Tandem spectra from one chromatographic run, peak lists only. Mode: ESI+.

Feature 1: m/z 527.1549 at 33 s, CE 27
mass=155.0803, height=29 / mass=161.9436, height=18 / mass=286.1380, height=51 / mass=347.0936, height=29 / mass=350.9165, height=22 / mass=365.1030, height=205 / mass=381.1237, height=45 / mass=396.8595, height=18 / mass=463.2278, height=27 / mass=527.1547, height=999

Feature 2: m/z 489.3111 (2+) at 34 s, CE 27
mass=89.0593, height=999 / mass=112.0497, height=266 / mass=133.0850, height=916 / mass=147.0756, height=306 / mass=159.0755, height=227 / mass=173.5018, height=685 / mass=177.1109, height=561 / mass=311.1688, height=235 / mass=382.2062, height=208 / mass=489.3153, height=271

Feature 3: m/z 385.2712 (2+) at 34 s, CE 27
mass=102.0908, height=999 / mass=116.0702, height=113 / mass=123.1160, height=227 / mass=173.0913, height=107 / mass=173.5014, height=230 / mass=202.1059, height=146 / mass=234.1771, height=109 / mass=385.2723, height=303 / mass=585.3705, height=314 / mass=586.3749, height=230

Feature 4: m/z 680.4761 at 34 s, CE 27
mass=76.8770, height=46 / mass=115.8538, height=49 / mass=118.0856, height=999 / mass=180.1641, height=45 / mass=303.9816, height=45 / mass=495.2628, height=311 / mass=551.3252, height=617 / mass=563.2189, height=47 / mass=607.3872, height=493 / mass=663.4523, height=141

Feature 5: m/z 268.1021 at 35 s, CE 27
mass=122.0706, height=23 / mass=123.0737, height=21 / mass=136.0609, height=999 / mass=209.1275, height=26 / mass=226.1536, height=10 / mass=238.1363, height=13 / mass=268.1023, height=28

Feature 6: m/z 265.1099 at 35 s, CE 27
mass=81.0444, height=29 / mass=122.0706, height=999 / mass=144.0469, height=264 / mass=167.0917, height=14

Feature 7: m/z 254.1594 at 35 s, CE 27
mass=110.0705, height=29 / mass=125.0701, height=26 / mass=164.0807, height=60 / mass=167.1168, height=63 / mass=180.0868, height=22 / mass=183.1116, height=28 / mass=194.1274, height=130 / mass=195.1115, height=999 / mass=237.1329, height=50 / mass=254.1596, height=385

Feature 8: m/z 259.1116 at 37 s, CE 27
mass=84.0801, height=25 / mass=86.0959, height=38 / mass=87.0993, height=66 / mass=104.1064, height=662 / mass=105.1097, height=999 / mass=124.9990, height=149 / mass=126.0023, height=51 / mass=184.0721, height=64 / mass=185.0756, height=91 / mass=259.1110, height=70

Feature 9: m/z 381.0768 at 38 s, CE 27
mass=84.0802, height=349 / mass=86.0958, height=604 / mass=136.0606, height=726 / mass=184.2266, height=413 / mass=197.9906, height=437 / mass=207.0125, height=999 / mass=213.1218, height=378 / mass=222.9864, height=806 / mass=281.1054, height=609 / mass=381.0763, height=771

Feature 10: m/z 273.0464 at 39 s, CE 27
mass=84.0802, height=12 / mass=118.0855, height=13 / mass=130.0620, height=10 / mass=156.0411, height=999 / mass=156.1484, height=19 / mass=213.1220, height=39

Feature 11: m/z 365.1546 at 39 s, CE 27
mass=75.0400, height=11 / mass=84.0801, height=28 / mass=94.9290, height=19 / mass=203.0510, height=17 / mass=222.9863, height=56 / mass=258.1297, height=11 / mass=269.9322, height=11 / mass=338.8671, height=13 / mass=365.1547, height=999

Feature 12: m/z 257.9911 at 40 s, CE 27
mass=86.0960, height=65 / mass=104.1064, height=999 / mass=124.9991, height=124 / mass=184.0720, height=103

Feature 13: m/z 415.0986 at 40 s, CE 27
mass=84.0801, height=231 / mass=86.0958, height=684 / mass=116.0698, height=718 / mass=129.0650, height=325 / mass=130.0489, height=314 / mass=147.0751, height=461 / mass=149.0783, height=230 / mass=201.1220, height=440 / mass=282.1792, height=528 / mass=415.0973, height=999

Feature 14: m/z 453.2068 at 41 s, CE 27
mass=173.0693, height=65 / mass=209.1630, height=25 / mass=217.0593, height=76 / mass=219.0746, height=62 / mass=241.9958, height=45 / mass=260.1006, height=65 / mass=322.2463, height=50 / mass=333.0122, height=35 / mass=435.3290, height=148 / mass=453.2063, height=999

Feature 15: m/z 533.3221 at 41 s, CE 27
mass=126.0212, height=30 / mass=222.9862, height=27 / mass=227.1409, height=26 / mass=319.2393, height=83 / mass=337.2501, height=291 / mass=352.1559, height=15 / mass=462.2639, height=999 / mass=462.3216, height=31 / mass=480.2748, height=145 / mass=498.2832, height=24

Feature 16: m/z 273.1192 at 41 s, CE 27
mass=84.0802, height=13 / mass=118.0855, height=23 / mass=130.0620, height=10 / mass=156.0410, height=999 / mass=156.1484, height=61 / mass=158.0911, height=12 / mass=159.1155, height=10 / mass=213.1217, height=36

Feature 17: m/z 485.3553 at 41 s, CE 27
mass=102.0908, height=496 / mass=184.1684, height=135 / mass=222.9856, height=43 / mass=241.9958, height=96 / mass=242.9997, height=43 / mass=264.0182, height=38 / mass=281.0066, height=60 / mass=302.1939, height=148 / mass=439.2242, height=51 / mass=485.3549, height=999

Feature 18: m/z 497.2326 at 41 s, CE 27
mass=156.0412, height=37 / mass=184.0725, height=94 / mass=222.9863, height=34 / mass=226.0226, height=63 / mass=241.9963, height=159 / mass=363.2773, height=30 / mass=409.0115, height=40 / mass=471.3029, height=30 / mass=497.2277, height=999

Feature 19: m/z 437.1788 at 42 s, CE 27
mass=132.0799, height=60 / mass=173.0699, height=993 / mass=175.0853, height=146 / mass=187.0854, height=195 / mass=216.1116, height=319 / mass=217.0592, height=913 / mass=219.0749, height=999 / mass=231.0749, height=384 / mass=260.1012, height=981 / mass=437.1784, height=302

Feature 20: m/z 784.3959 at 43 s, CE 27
mass=184.0721, height=237 / mass=187.8163, height=14 / mass=222.9865, height=25 / mass=227.0244, height=14 / mass=241.9972, height=14 / mass=295.7886, height=14 / mass=409.1349, height=17 / mass=416.0605, height=15 / mass=589.8045, height=16 / mass=784.3954, height=999

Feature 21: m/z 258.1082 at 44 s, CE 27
mass=86.0960, height=68 / mass=104.1064, height=999 / mass=124.9991, height=128 / mass=184.0721, height=93 / mass=258.1083, height=47

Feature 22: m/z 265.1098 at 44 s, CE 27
mass=81.0443, height=30 / mass=120.0802, height=14 / mass=122.0706, height=999 / mass=144.0469, height=259 / mass=167.0915, height=20

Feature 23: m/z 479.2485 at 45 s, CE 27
mass=86.0960, height=27 / mass=89.0592, height=29 / mass=120.0797, height=26 / mass=132.1007, height=24 / mass=184.0717, height=49 / mass=223.1527, height=38 / mass=233.2897, height=24 / mass=251.1487, height=46 / mass=364.2318, height=32 / mass=479.2489, height=999

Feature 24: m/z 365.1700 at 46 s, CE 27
mass=84.0803, height=565 / mass=95.0849, height=465 / mass=130.0491, height=252 / mass=147.1159, height=402 / mass=156.0215, height=277 / mass=198.8594, height=267 / mass=207.0121, height=257 / mass=332.2641, height=243 / mass=365.1705, height=999

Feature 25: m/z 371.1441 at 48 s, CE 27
mass=98.8728, height=352 / mass=101.0593, height=339 / mass=111.0431, height=522 / mass=113.1070, height=496 / mass=129.0542, height=600 / mass=129.0649, height=498 / mass=130.0493, height=846 / mass=147.0758, height=999 / mass=254.1606, height=364 / mass=371.1442, height=865

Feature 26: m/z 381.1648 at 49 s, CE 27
mass=84.0802, height=244 / mass=95.0846, height=259 / mass=129.0650, height=423 / mass=130.0490, height=513 / mass=148.8313, height=297 / mass=148.8420, height=576 / mass=148.8528, height=356 / mass=207.0132, height=301 / mass=283.3162, height=252 / mass=381.1654, height=999

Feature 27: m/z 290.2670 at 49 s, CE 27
mass=88.0753, height=62 / mass=102.0908, height=47 / mass=228.2307, height=665 / mass=272.2566, height=66 / mass=290.2670, height=999

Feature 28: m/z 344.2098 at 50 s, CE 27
mass=81.0694, height=8 / mass=89.0590, height=8 / mass=95.0849, height=8 / mass=97.0642, height=8 / mass=99.0797, height=7 / mass=107.0849, height=10 / mass=121.1003, height=8 / mass=125.0951, height=7 / mass=291.1936, height=16 / mass=344.2097, height=999

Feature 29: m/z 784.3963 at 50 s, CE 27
mass=137.8528, height=45 / mass=184.0722, height=999 / mass=349.7560, height=44 / mass=382.3966, height=52 / mass=536.6496, height=53 / mass=537.9567, height=57 / mass=660.6278, height=53 / mass=746.5233, height=50 / mass=774.6933, height=54 / mass=784.3961, height=483

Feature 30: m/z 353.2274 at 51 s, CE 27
mass=95.0850, height=5 / mass=184.0721, height=5 / mass=195.0975, height=5 / mass=209.1158, height=10 / mass=237.1107, height=18 / mass=293.2090, height=5 / mass=317.2087, height=5 / mass=335.2179, height=21 / mass=353.2274, height=999

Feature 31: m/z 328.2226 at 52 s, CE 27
mass=81.0694, height=413 / mass=84.0804, height=290 / mass=89.0591, height=501 / mass=95.0850, height=471 / mass=109.1006, height=390 / mass=117.0901, height=999 / mass=133.0851, height=606 / mass=275.1990, height=568 / mass=292.1975, height=585 / mass=328.2242, height=554

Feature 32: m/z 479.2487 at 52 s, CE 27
mass=101.9403, height=23 / mass=137.1621, height=26 / mass=139.0332, height=21 / mass=293.8854, height=23 / mass=408.1181, height=32 / mass=426.1554, height=25 / mass=468.3610, height=28 / mass=479.2490, height=999

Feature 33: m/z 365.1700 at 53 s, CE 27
mass=84.0805, height=100 / mass=103.0384, height=73 / mass=131.1056, height=72 / mass=161.1683, height=73 / mass=222.0271, height=75 / mass=230.7956, height=75 / mass=239.8179, height=73 / mass=347.3039, height=144 / mass=348.2791, height=224 / mass=365.1700, height=999

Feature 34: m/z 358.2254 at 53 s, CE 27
mass=358.1727, height=6 / mass=358.2253, height=999 / mass=358.2780, height=7

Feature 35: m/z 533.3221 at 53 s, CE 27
mass=89.0592, height=30 / mass=104.1063, height=49 / mass=126.0211, height=49 / mass=133.0851, height=36 / mass=184.0721, height=430 / mass=185.0756, height=104 / mass=319.2394, height=100 / mass=337.2504, height=320 / mass=462.2642, height=999 / mass=480.2743, height=131

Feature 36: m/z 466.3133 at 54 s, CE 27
mass=158.0802, height=99 / mass=209.1310, height=128 / mass=213.1624, height=71 / mass=227.1415, height=135 / mass=227.1779, height=60 / mass=319.2398, height=357 / mass=337.2502, height=727 / mass=393.0835, height=178 / mass=412.2818, height=999 / mass=430.2921, height=94

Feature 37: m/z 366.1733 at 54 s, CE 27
mass=84.9940, height=398 / mass=88.0750, height=999 / mass=101.0590, height=506 / mass=128.0698, height=443 / mass=141.1270, height=427 / mass=169.1212, height=983 / mass=210.1001, height=344 / mass=308.8109, height=382 / mass=364.0392, height=470 / mass=366.1725, height=966

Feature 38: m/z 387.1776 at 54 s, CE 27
mass=105.0694, height=999 / mass=119.0485, height=20 / mass=121.0641, height=51

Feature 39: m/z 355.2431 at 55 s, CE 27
mass=84.0803, height=6 / mass=153.0902, height=6 / mass=355.2433, height=999

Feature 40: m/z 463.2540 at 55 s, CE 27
mass=91.0569, height=133 / mass=149.0438, height=95 / mass=167.0543, height=104 / mass=341.0149, height=78 / mass=342.0162, height=182 / mass=359.0261, height=284 / mass=360.0262, height=999 / mass=430.0869, height=208 / mass=446.2484, height=51 / mass=463.2541, height=526

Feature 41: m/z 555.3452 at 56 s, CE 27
mass=86.0957, height=26 / mass=89.0591, height=34 / mass=104.1065, height=144 / mass=105.1096, height=33 / mass=133.0850, height=26 / mass=184.0721, height=999 / mass=185.0756, height=227 / mass=372.2196, height=13 / mass=537.3342, height=40 / mass=555.3449, height=148

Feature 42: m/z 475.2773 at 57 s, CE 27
mass=89.1069, height=999 / mass=173.5041, height=12

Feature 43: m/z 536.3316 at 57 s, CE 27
mass=86.0960, height=15 / mass=104.1064, height=30 / mass=184.0721, height=999 / mass=206.0538, height=37 / mass=500.3102, height=15 / mass=518.3206, height=50

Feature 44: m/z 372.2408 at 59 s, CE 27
mass=199.1318, height=8 / mass=200.1994, height=36 / mass=337.2496, height=12 / mass=354.2763, height=7 / mass=354.3338, height=28 / mass=356.2104, height=6 / mass=372.2406, height=999

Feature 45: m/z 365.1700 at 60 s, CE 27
mass=109.1003, height=427 / mass=172.1354, height=397 / mass=191.8741, height=395 / mass=314.2683, height=377 / mass=347.2166, height=417 / mass=348.2867, height=644 / mass=365.1697, height=999

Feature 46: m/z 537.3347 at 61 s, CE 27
mass=86.0960, height=15 / mass=104.1064, height=68 / mass=105.1098, height=18 / mass=184.0721, height=999 / mass=185.0755, height=233 / mass=501.3136, height=25 / mass=519.3239, height=94

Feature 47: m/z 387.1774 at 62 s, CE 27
mass=105.0693, height=999 / mass=119.0484, height=20 / mass=121.0641, height=50

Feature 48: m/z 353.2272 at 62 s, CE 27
mass=95.0851, height=5 / mass=209.1157, height=7 / mass=223.1291, height=6 / mass=225.1081, height=7 / mass=237.1104, height=12 / mass=335.2170, height=70 / mass=353.2273, height=999

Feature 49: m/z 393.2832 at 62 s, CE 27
mass=376.2570, height=999

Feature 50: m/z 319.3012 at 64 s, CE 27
mass=88.0753, height=26 / mass=89.0786, height=7 / mass=102.0909, height=18 / mass=103.0942, height=7 / mass=113.0592, height=8 / mass=114.0625, height=5 / mass=256.2620, height=57 / mass=257.2652, height=441 / mass=301.2913, height=41 / mass=319.3015, height=999

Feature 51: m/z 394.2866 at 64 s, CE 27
mass=376.2567, height=15 / mass=377.2601, height=999

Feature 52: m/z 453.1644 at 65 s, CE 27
mass=129.8798, height=8 / mass=188.2036, height=8 / mass=265.7516, height=10 / mass=453.1643, height=999

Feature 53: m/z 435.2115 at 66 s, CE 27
mass=119.0842, height=34 / mass=120.0879, height=48 / mass=174.1161, height=32 / mass=174.9837, height=32 / mass=200.0380, height=39 / mass=235.8430, height=32 / mass=295.1764, height=34 / mass=367.2422, height=48 / mass=376.2559, height=43 / mass=435.2108, height=999

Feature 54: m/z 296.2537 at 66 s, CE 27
mass=81.0693, height=13 / mass=93.0692, height=7 / mass=95.0849, height=8 / mass=109.1004, height=9 / mass=122.1036, height=8 / mass=135.1158, height=8 / mass=136.1192, height=7 / mass=168.9624, height=7 / mass=278.2176, height=18 / mass=296.2539, height=999

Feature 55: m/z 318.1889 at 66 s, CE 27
mass=88.0754, height=63 / mass=102.0910, height=49 / mass=113.0593, height=21 / mass=256.2621, height=999 / mass=300.2880, height=87

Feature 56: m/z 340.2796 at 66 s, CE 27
mass=251.1234, height=5 / mass=340.2797, height=999

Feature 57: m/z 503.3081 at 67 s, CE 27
mass=89.1068, height=999

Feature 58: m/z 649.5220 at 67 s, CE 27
mass=148.8422, height=11 / mass=274.2720, height=999

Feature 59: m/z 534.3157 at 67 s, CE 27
mass=86.0960, height=23 / mass=104.1064, height=172 / mass=184.0721, height=999 / mass=516.3050, height=34 / mass=534.3153, height=104

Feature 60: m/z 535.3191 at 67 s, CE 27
mass=86.0958, height=22 / mass=104.1064, height=166 / mass=105.1097, height=31 / mass=184.0721, height=999 / mass=185.0756, height=222 / mass=517.3096, height=43 / mass=535.3190, height=128

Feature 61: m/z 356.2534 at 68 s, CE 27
mass=107.0360, height=301 / mass=188.0883, height=418 / mass=284.0075, height=274 / mass=312.9982, height=257 / mass=334.7137, height=291 / mass=356.2515, height=999

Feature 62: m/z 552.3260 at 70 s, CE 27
mass=86.0958, height=36 / mass=104.1065, height=92 / mass=167.8874, height=14 / mass=184.0720, height=999 / mass=184.9995, height=12 / mass=230.2462, height=31 / mass=302.1992, height=12 / mass=313.0040, height=12 / mass=464.2382, height=17 / mass=518.3209, height=21

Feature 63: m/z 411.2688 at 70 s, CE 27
mass=127.0334, height=5 / mass=251.1017, height=5 / mass=299.1445, height=11 / mass=346.7010, height=5 / mass=411.2687, height=999

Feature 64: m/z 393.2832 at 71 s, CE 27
mass=376.2566, height=999

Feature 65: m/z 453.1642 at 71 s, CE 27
mass=163.9150, height=18 / mass=189.1246, height=16 / mass=282.0852, height=17 / mass=298.3091, height=19 / mass=343.9935, height=18 / mass=382.2722, height=26 / mass=407.2429, height=20 / mass=453.1642, height=999

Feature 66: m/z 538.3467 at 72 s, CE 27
mass=86.0958, height=14 / mass=104.1064, height=67 / mass=184.0720, height=999 / mass=185.0755, height=50 / mass=186.0764, height=31 / mass=230.2461, height=13 / mass=502.3250, height=11 / mass=520.3351, height=65 / mass=538.3433, height=19

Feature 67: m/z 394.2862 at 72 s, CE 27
mass=279.2069, height=10 / mass=376.2574, height=21 / mass=377.2599, height=999

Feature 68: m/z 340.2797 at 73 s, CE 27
mass=87.9453, height=12 / mass=322.2723, height=20 / mass=340.2797, height=999

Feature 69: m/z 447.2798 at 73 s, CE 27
mass=151.0468, height=36 / mass=152.0308, height=42 / mass=169.0573, height=60 / mass=300.2275, height=66 / mass=319.2219, height=31 / mass=361.0227, height=28 / mass=402.2586, height=29 / mass=429.2693, height=45 / mass=430.2533, height=109 / mass=447.2797, height=999

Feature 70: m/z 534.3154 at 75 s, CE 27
mass=86.0960, height=24 / mass=104.1064, height=180 / mass=184.0721, height=999 / mass=200.0392, height=39 / mass=516.3043, height=40 / mass=534.3155, height=111

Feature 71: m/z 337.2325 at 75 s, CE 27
mass=93.0692, height=6 / mass=95.0849, height=6 / mass=111.0797, height=6 / mass=337.2326, height=999

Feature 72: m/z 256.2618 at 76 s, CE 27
mass=88.0752, height=45 / mass=102.0908, height=6 / mass=256.2616, height=999

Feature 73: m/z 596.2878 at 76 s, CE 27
mass=81.0694, height=50 / mass=93.0695, height=26 / mass=95.0851, height=58 / mass=107.0848, height=24 / mass=109.1007, height=31 / mass=121.1005, height=26 / mass=135.1159, height=20 / mass=262.2229, height=27 / mass=335.2557, height=295 / mass=336.2589, height=999

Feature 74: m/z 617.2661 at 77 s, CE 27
mass=95.0849, height=25 / mass=148.8443, height=16 / mass=203.0510, height=23 / mass=230.2461, height=54 / mass=231.2493, height=31 / mass=265.0064, height=45 / mass=283.0168, height=999 / mass=335.2556, height=294 / mass=437.2039, height=26 / mass=617.2643, height=91

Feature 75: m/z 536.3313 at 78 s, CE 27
mass=86.0960, height=20 / mass=104.1064, height=146 / mass=184.0721, height=999 / mass=518.3209, height=47 / mass=536.3309, height=77

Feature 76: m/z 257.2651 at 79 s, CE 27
mass=88.0752, height=28 / mass=89.0786, height=13 / mass=257.2650, height=999

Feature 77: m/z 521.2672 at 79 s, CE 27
mass=81.0695, height=37 / mass=88.0388, height=21 / mass=93.0694, height=17 / mass=95.0850, height=43 / mass=96.0884, height=22 / mass=109.1006, height=29 / mass=121.1004, height=22 / mass=262.2226, height=16 / mass=335.2556, height=178 / mass=336.2589, height=999

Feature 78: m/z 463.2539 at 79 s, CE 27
mass=91.0569, height=124 / mass=149.0441, height=94 / mass=167.0542, height=94 / mass=341.0155, height=69 / mass=342.0162, height=179 / mass=359.0259, height=378 / mass=360.0262, height=999 / mass=360.2193, height=59 / mass=430.0862, height=238 / mass=463.2538, height=960

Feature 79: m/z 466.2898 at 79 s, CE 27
mass=86.0960, height=22 / mass=104.1062, height=11 / mass=184.0721, height=999 / mass=448.2792, height=14 / mass=466.2910, height=12

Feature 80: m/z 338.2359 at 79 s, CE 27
mass=99.0796, height=5 / mass=222.1835, height=6 / mass=240.1938, height=6 / mass=320.2563, height=26 / mass=338.2359, height=999

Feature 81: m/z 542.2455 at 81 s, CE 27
mass=110.0205, height=34 / mass=120.9654, height=156 / mass=207.9967, height=999 / mass=228.0353, height=35 / mass=230.2462, height=58 / mass=335.2556, height=309 / mass=357.2374, height=32 / mass=437.2029, height=48 / mass=455.2137, height=159 / mass=542.2453, height=63

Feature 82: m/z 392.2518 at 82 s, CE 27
mass=207.1114, height=117 / mass=224.1378, height=60 / mass=290.1839, height=26 / mass=308.1945, height=999 / mass=374.2203, height=10 / mass=374.2411, height=585 / mass=392.2515, height=171

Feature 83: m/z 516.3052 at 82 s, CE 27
mass=86.0959, height=20 / mass=104.1064, height=14 / mass=184.0720, height=999 / mass=498.2939, height=15

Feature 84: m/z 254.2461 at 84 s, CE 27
mass=86.0596, height=61 / mass=95.0849, height=11 / mass=100.0752, height=218 / mass=208.9006, height=11 / mass=254.2460, height=999

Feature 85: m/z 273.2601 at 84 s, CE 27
mass=86.0595, height=18 / mass=87.0628, height=12 / mass=100.0752, height=82 / mass=101.0785, height=24 / mass=115.0382, height=19 / mass=213.2392, height=12 / mass=255.2494, height=999 / mass=273.2599, height=220

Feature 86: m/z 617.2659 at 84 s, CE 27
mass=95.0850, height=19 / mass=176.9909, height=25 / mass=203.0510, height=32 / mass=265.0065, height=85 / mass=283.0168, height=999 / mass=335.2555, height=289 / mass=375.2502, height=26 / mass=437.2032, height=178 / mass=455.2129, height=24 / mass=617.2652, height=229

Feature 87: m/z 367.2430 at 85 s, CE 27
mass=109.1005, height=20 / mass=121.1004, height=17 / mass=125.0951, height=19 / mass=148.8279, height=20 / mass=148.8385, height=24 / mass=148.8495, height=27 / mass=148.8611, height=18 / mass=293.2088, height=36 / mass=349.2328, height=41 / mass=367.2428, height=999

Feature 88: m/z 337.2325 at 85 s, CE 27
mass=337.1848, height=7 / mass=337.1942, height=6 / mass=337.2325, height=999 / mass=337.2809, height=7

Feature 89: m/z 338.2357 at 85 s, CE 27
mass=222.1836, height=7 / mass=240.1945, height=5 / mass=320.2565, height=27 / mass=338.2360, height=999

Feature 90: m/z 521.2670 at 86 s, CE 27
mass=81.0694, height=33 / mass=88.0388, height=76 / mass=95.0850, height=44 / mass=106.0493, height=46 / mass=109.1007, height=31 / mass=184.0722, height=32 / mass=206.0537, height=33 / mass=262.2230, height=38 / mass=335.2557, height=165 / mass=336.2590, height=999

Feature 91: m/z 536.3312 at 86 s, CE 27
mass=86.0958, height=17 / mass=104.1064, height=171 / mass=184.0721, height=999 / mass=200.0393, height=43 / mass=258.1085, height=11 / mass=518.3201, height=34 / mass=536.3304, height=90

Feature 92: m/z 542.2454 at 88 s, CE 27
mass=120.9652, height=176 / mass=148.8422, height=66 / mass=199.1678, height=124 / mass=207.9966, height=999 / mass=228.0357, height=73 / mass=230.2459, height=54 / mass=335.2553, height=351 / mass=437.2035, height=119 / mass=455.2133, height=386 / mass=542.2454, height=100

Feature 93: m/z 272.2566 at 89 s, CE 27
mass=86.0596, height=42 / mass=88.0753, height=20 / mass=100.0751, height=114 / mass=212.2358, height=20 / mass=224.2357, height=24 / mass=236.2357, height=16 / mass=254.2460, height=999 / mass=272.2564, height=226

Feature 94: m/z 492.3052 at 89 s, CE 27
mass=86.0960, height=16 / mass=104.1064, height=10 / mass=184.0721, height=999 / mass=474.2943, height=15 / mass=492.3051, height=11

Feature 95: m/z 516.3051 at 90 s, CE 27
mass=86.0960, height=31 / mass=104.1064, height=92 / mass=184.0720, height=999 / mass=498.2932, height=29 / mass=516.3054, height=35

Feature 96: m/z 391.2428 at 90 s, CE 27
mass=149.0220, height=13 / mass=285.2953, height=15 / mass=317.2062, height=7 / mass=391.2426, height=999

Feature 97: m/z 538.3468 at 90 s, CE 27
mass=86.0960, height=16 / mass=104.1064, height=25 / mass=184.0721, height=999 / mass=520.3363, height=20 / mass=538.3467, height=46

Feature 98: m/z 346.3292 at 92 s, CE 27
mass=88.0753, height=17 / mass=102.0908, height=12 / mass=284.2928, height=339 / mass=328.3188, height=30 / mass=346.3292, height=999

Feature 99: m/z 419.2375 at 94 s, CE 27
mass=94.9758, height=9 / mass=119.8653, height=10 / mass=148.8168, height=10 / mass=148.8267, height=15 / mass=148.8367, height=15 / mass=148.8477, height=18 / mass=148.8596, height=18 / mass=359.2130, height=12 / mass=360.8805, height=11 / mass=419.2374, height=999

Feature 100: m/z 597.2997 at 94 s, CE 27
mass=81.0695, height=30 / mass=83.0851, height=16 / mass=95.0850, height=36 / mass=97.1007, height=15 / mass=109.1006, height=25 / mass=121.1004, height=14 / mass=123.1161, height=19 / mass=155.0094, height=18 / mass=263.2350, height=25 / mass=337.2712, height=999

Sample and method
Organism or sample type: Helicoverpa armigera
Instrument: Thermo Fusion Tribrid Orbitrap
Treatment: artificial diet with rCanPI-7 protease inhibitor
Material: whole larvae
Medium: artificial diet
Time: early response (0.5-6 h)
Method: positive mode
This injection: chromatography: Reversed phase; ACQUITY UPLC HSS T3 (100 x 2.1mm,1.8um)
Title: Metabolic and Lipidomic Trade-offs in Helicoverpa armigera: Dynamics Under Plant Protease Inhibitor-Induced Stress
